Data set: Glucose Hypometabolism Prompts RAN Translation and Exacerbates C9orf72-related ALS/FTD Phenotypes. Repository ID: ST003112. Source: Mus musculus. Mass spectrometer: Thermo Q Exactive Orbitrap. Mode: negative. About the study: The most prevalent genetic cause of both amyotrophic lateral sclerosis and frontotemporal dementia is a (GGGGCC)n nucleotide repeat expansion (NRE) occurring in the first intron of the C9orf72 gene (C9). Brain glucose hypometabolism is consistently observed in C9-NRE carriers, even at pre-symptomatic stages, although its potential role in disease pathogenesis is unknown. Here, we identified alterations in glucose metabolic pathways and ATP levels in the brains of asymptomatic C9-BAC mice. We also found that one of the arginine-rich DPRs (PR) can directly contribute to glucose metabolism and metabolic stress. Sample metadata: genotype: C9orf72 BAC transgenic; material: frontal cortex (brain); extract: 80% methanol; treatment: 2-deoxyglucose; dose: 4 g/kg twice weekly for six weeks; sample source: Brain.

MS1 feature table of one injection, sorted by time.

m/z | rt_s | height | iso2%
242.043 | 699 | 2.7e4 | -
395.064 | 700 | 2.7e5 | -
385.031 | 700 | 2.4e5 | -
125.024 | 700 | 1.5e5 | -
396.083 | 700 | 1.0e5 | -
259.057 | 700 | 1.0e5 | -
123.009 | 700 | 8.4e4 | -
321.022 | 700 | 8.1e4 | -
159.030 | 700 | 7.4e4 | -
344.917 | 700 | 7.2e4 | -
326.906 | 700 | 7.0e4 | -
380.990 | 700 | 6.8e4 | -
388.976 | 700 | 6.6e4 | -
461.087 | 700 | 6.6e4 | -
139.015 | 700 | 6.1e4 | -
360.922 | 700 | 5.9e4 | -
548.150 | 700 | 5.7e4 | -
313.004 | 700 | 5.6e4 | -
222.062 | 700 | 5.5e4 | -
210.911 | 700 | 5.5e4 | -
87.020 | 700 | 5.3e4 | -
127.998 | 700 | 5.3e4 | -
119.025 | 700 | 5.0e4 | -
206.030 | 700 | 4.6e4 | -
95.025 | 700 | 4.5e4 | -
154.051 | 700 | 4.5e4 | -
115.015 | 700 | 4.0e4 | -
580.122 | 701 | 3.6e5 | -
463.050 | 701 | 2.9e5 | -
161.009 | 701 | 2.0e5 | -
170.997 | 701 | 1.4e5 | -
308.099 | 701 | 1.3e5 | -
193.024 | 701 | 7.9e4 | -
492.112 | 701 | 7.7e4 | -
136.040 | 701 | 7.2e4 | -
171.139 | 701 | 6.7e4 | -
531.079 | 701 | 6.5e4 | -
360.963 | 701 | 6.0e4 | -
378.974 | 701 | 5.4e4 | -
184.061 | 701 | 5.4e4 | -
285.073 | 701 | 5.3e4 | -
122.033 | 701 | 5.3e4 | -
166.051 | 701 | 4.8e4 | -
218.031 | 701 | 4.8e4 | -
128.040 | 701 | 4.7e4 | -
137.003 | 701 | 4.1e4 | -
130.999 | 701 | 3.9e4 | -
252.004 | 703 | 2.2e5 | -
465.065 | 703 | 1.5e5 | -
360.016 | 703 | 1.2e5 | -
295.031 | 703 | 1.2e5 | -
505.108 | 703 | 9.7e4 | -
361.007 | 703 | 8.7e4 | -
535.118 | 703 | 7.4e4 | -
355.041 | 703 | 6.6e4 | -
827.267 | 703 | 5.9e4 | -
447.003 | 703 | 5.7e4 | -
154.087 | 703 | 5.6e4 | -
381.031 | 703 | 5.5e4 | -
372.971 | 703 | 5.5e4 | -
483.075 | 703 | 5.0e4 | -
415.005 | 703 | 4.7e4 | -
187.072 | 703 | 4.7e4 | -
304.016 | 703 | 4.1e4 | -
407.094 | 703 | 3.6e4 | -
149.945 | 703 | 3.4e4 | -
151.026 | 703 | 3.3e4 | -
122.025 | 704 | 2.3e5 | -
191.056 | 704 | 8.2e4 | -
436.038 | 704 | 6.3e4 | -
147.946 | 704 | 6.1e4 | -
305.996 | 704 | 5.7e4 | -
169.098 | 704 | 4.7e4 | -
291.027 | 704 | 3.6e4 | -
116.035 | 705 | 3.7e5 | -
170.046 | 705 | 3.0e5 | -
144.066 | 705 | 2.8e5 | -
320.075 | 705 | 2.4e5 | -
357.104 | 705 | 2.1e5 | -
380.083 | 705 | 1.5e5 | -
462.102 | 705 | 1.5e5 | -
233.041 | 705 | 1.2e5 | -
217.083 | 705 | 1.1e5 | -
96.009 | 705 | 9.3e4 | -
414.057 | 705 | 8.9e4 | -
133.014 | 705 | 8.0e4 | -
156.066 | 705 | 6.9e4 | -
377.120 | 705 | 6.8e4 | -
189.053 | 705 | 6.4e4 | -
287.065 | 705 | 5.4e4 | -
179.035 | 705 | 5.3e4 | -
162.041 | 705 | 4.0e4 | -
137.987 | 705 | 4.0e4 | -
391.021 | 705 | 3.8e4 | -
398.094 | 705 | 3.7e4 | -
167.046 | 705 | 3.5e4 | -
213.026 | 705 | 3.3e4 | -
144.030 | 706 | 7.8e4 | -
447.096 | 706 | 6.6e4 | -
422.050 | 706 | 6.3e4 | -
151.061 | 706 | 6.2e4 | -
237.989 | 706 | 5.8e4 | -
205.071 | 706 | 5.3e4 | -
185.082 | 706 | 5.1e4 | -
108.045 | 706 | 5.1e4 | -
230.022 | 706 | 4.6e4 | -
247.094 | 706 | 4.2e4 | -
116.983 | 706 | 3.8e4 | -
125.047 | 706 | 3.7e4 | -
524.980 | 706 | 3.1e4 | -
139.040 | 706 | 2.6e4 | -
217.989 | 708 | 1.5e5 | -
141.009 | 708 | 8.8e4 | -
444.032 | 708 | 8.4e4 | -
171.103 | 708 | 6.1e4 | -
468.129 | 708 | 4.9e4 | -
187.098 | 708 | 4.9e4 | -
150.002 | 708 | 4.1e4 | -
175.988 | 708 | 3.6e4 | -
175.061 | 708 | 3.6e4 | -
441.068 | 708 | 3.5e4 | -
142.016 | 709 | 1.7e5 | -
98.967 | 709 | 7.1e4 | -
232.979 | 709 | 6.5e4 | -
560.081 | 709 | 5.8e4 | -
164.035 | 709 | 4.5e4 | -
167.035 | 709 | 4.3e4 | -
340.997 | 709 | 4.2e4 | -
126.905 | 709 | 3.4e4 | -
257.176 | 709 | 3.3e4 | -
189.040 | 709 | 3.3e4 | -
215.056 | 709 | 3.1e4 | -
239.140 | 709 | 2.8e4 | -
132.868 | 709 | 2.7e4 | -
117.075 | 709 | 2.6e4 | -
222.015 | 710 | 3.3e5 | -
275.125 | 710 | 2.7e5 | -
337.078 | 710 | 8.2e4 | -
183.008 | 710 | 8.1e4 | -
139.968 | 710 | 7.5e4 | -
247.039 | 710 | 6.4e4 | -
265.020 | 710 | 5.7e4 | -
558.132 | 710 | 4.2e4 | -
86.025 | 710 | 4.0e4 | -
295.966 | 710 | 3.9e4 | -
171.078 | 710 | 3.7e4 | -
119.030 | 710 | 3.6e4 | -
323.084 | 710 | 3.3e4 | -
122.976 | 710 | 3.0e4 | -
109.029 | 710 | 2.9e4 | -
234.158 | 710 | 2.7e4 | -
96.970 | 711 | 3.8e5 | -
258.038 | 711 | 3.2e5 | -
266.088 | 711 | 1.4e5 | -
99.045 | 711 | 1.0e5 | -
260.089 | 711 | 7.0e4 | -
353.073 | 711 | 6.9e4 | -
401.057 | 711 | 5.4e4 | -
140.057 | 711 | 4.9e4 | -
195.008 | 711 | 4.0e4 | -
127.999 | 711 | 3.4e4 | -
140.021 | 711 | 3.2e4 | -
256.992 | 711 | 2.9e4 | -
182.046 | 711 | 2.6e4 | -
89.046 | 711 | 2.6e4 | -
304.044 | 712 | 3.0e5 | -
347.038 | 712 | 2.9e5 | -
360.070 | 712 | 2.9e5 | -
370.031 | 712 | 2.7e5 | -
172.958 | 712 | 1.9e5 | -
326.961 | 712 | 1.5e5 | -
200.056 | 712 | 1.5e5 | -
333.059 | 712 | 1.5e5 | -
306.989 | 712 | 1.3e5 | -
179.014 | 712 | 1.0e5 | -
212.963 | 712 | 1.0e5 | -
405.044 | 712 | 9.0e4 | -
536.095 | 712 | 8.3e4 | -
503.058 | 712 | 7.5e4 | -
390.981 | 712 | 6.5e4 | -
362.049 | 712 | 6.2e4 | -
384.966 | 712 | 5.9e4 | -
301.052 | 712 | 5.8e4 | -
282.999 | 712 | 5.7e4 | -
318.059 | 712 | 5.7e4 | -
194.906 | 712 | 4.6e4 | -
419.023 | 712 | 4.5e4 | -
237.125 | 712 | 4.3e4 | -
99.020 | 712 | 3.8e4 | -
208.018 | 712 | 3.3e4 | -
203.056 | 712 | 3.0e4 | -
209.009 | 712 | 2.9e4 | -
248.984 | 714 | 2.7e5 | -
312.026 | 714 | 2.0e5 | -
445.052 | 714 | 1.9e5 | -
381.044 | 714 | 1.8e5 | -
361.018 | 714 | 1.2e5 | -
478.090 | 714 | 1.1e5 | -
421.039 | 714 | 9.5e4 | -
392.013 | 714 | 6.0e4 | -
